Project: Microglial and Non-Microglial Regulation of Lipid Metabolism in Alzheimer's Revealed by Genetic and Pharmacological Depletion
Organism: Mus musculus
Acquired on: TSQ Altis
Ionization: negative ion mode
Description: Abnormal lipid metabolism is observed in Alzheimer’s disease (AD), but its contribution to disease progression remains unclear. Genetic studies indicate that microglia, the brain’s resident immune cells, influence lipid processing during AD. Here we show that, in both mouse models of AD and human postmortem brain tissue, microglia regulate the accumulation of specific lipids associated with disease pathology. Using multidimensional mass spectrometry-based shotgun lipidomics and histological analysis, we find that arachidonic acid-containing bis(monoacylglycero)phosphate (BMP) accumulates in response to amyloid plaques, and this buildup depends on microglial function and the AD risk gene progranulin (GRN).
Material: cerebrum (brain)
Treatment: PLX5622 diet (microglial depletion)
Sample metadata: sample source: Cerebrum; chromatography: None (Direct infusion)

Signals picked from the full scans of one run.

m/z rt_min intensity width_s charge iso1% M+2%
932.2 0.50 2.5e4 13 - - -
848.0 0.50 2.5e4 8 - - -
928.6 0.50 2.4e4 12 - - -
948.8 0.50 1.7e4 6 - - -
619.4 0.52 5.8e4 13 - - -
846.6 0.52 4.6e4 36 - - -
965.8 0.52 3.3e4 7 - - -
954.1 0.52 3.2e4 9 1 71 -
638.4 0.52 2.8e4 12 - - -
912.3 0.52 2.8e4 12 - - -
666.8 0.52 1.8e4 9 - - -
719.9 0.53 4.5e4 15 - - -
936.3 0.53 4.3e4 6 - - -
801.2 0.53 4.0e4 5 - - -
769.5 0.53 3.7e4 15 - - -
826.2 0.53 3.7e4 20 - - -
982.0 0.53 3.0e4 8 - - -
852.2 0.53 2.1e4 9 - - -
759.1 0.53 1.9e4 5 - - -
884.5 0.55 4.7e4 15 - - -
717.5 0.55 4.1e4 21 - - -
782.3 0.55 3.6e4 5 - - -
610.4 0.55 2.9e4 15 - - -
882.6 0.55 2.6e4 11 - - -
943.5 0.55 2.6e4 4 - - -
933.9 0.55 2.5e4 8 - - -
599.0 0.55 1.6e4 6 - - -
692.0 0.55 1.6e4 10 - - -
555.8 0.55 1.4e4 5 - - -
839.2 0.57 3.7e4 7 - - -
908.9 0.57 3.0e4 10 - - -
900.6 0.57 2.9e4 12 - - -
996.1 0.57 2.9e4 21 - - -
946.3 0.57 2.7e4 7 - - -
997.6 0.57 2.5e4 17 - - -
511.5 0.57 2.5e4 6 - - -
961.0 0.57 2.4e4 20 - - -
945.1 0.57 2.3e4 4 - - -
531.1 0.57 2.0e4 9 - - -
759.5 0.58 4.7e4 17 - - -
950.4 0.58 4.4e4 23 - - -
625.1 0.58 4.1e4 3 - - -
681.4 0.58 3.9e4 21 - - -
578.1 0.58 3.6e4 8 - - -
853.9 0.58 3.5e4 9 - - -
895.0 0.58 3.3e4 22 - - -
959.1 0.58 2.9e4 16 - - -
901.7 0.58 2.9e4 6 - - -
580.6 0.58 2.9e4 8 - - -
937.6 0.58 2.8e4 9 - - -
599.7 0.58 2.4e4 8 - - -
532.6 0.58 2.0e4 7 - - -
725.4 0.60 5.4e4 29 - - -
657.4 0.60 3.9e4 13 - - -
542.3 0.60 3.7e4 28 - - -
914.0 0.60 3.6e4 22 - - -
895.6 0.60 3.1e4 12 - - -
898.2 0.60 3.1e4 36 - - -
628.4 0.60 2.7e4 10 - - -
999.6 0.60 1.7e4 8 - - -
765.7 0.62 4.3e4 10 - - -
698.4 0.62 4.3e4 15 - - -
804.4 0.62 3.8e4 22 - - -
974.9 0.62 3.7e4 13 - - -
871.1 0.62 3.6e4 11 - - -
704.3 0.62 3.2e4 32 - - -
658.4 0.62 3.2e4 17 - - -
649.4 0.62 3.1e4 24 - - -
954.7 0.62 3.1e4 9 - - -
670.8 0.62 2.1e4 8 - - -
877.3 0.64 4.8e4 11 - - -
847.5 0.64 4.5e4 23 - - -
718.9 0.64 4.4e4 6 - - -
875.0 0.64 4.3e4 9 - - -
850.7 0.64 4.2e4 26 - - -
893.0 0.64 4.1e4 14 - - -
708.3 0.64 3.6e4 17 - - -
872.2 0.64 3.2e4 7 - - -
805.9 0.64 3.1e4 6 - - -
958.1 0.64 2.4e4 5 - - -
915.8 0.64 1.9e4 10 - - -
997.0 0.64 1.8e4 13 - - -
976.3 0.65 3.5e4 5 - - -
699.1 0.65 3.5e4 9 - - -
705.7 0.65 2.8e4 11 - - -
883.0 0.65 2.8e4 3 - - -
868.8 0.65 2.6e4 8 - - -
695.1 0.65 2.6e4 16 - - -
608.7 0.65 2.5e4 7 - - -
929.0 0.65 1.9e4 6 - - -
563.1 0.67 4.7e4 9 - - -
904.8 0.67 4.5e4 16 - - -
579.5 0.67 3.6e4 15 - - -
538.4 0.67 3.6e4 15 - - -
949.0 0.67 3.3e4 8 - - -
956.7 0.67 2.8e4 20 - - -
933.6 0.67 2.7e4 6 - - -
676.5 0.67 2.7e4 16 - - -
961.8 0.67 2.4e4 26 - - -
919.9 0.67 2.3e4 9 - - -
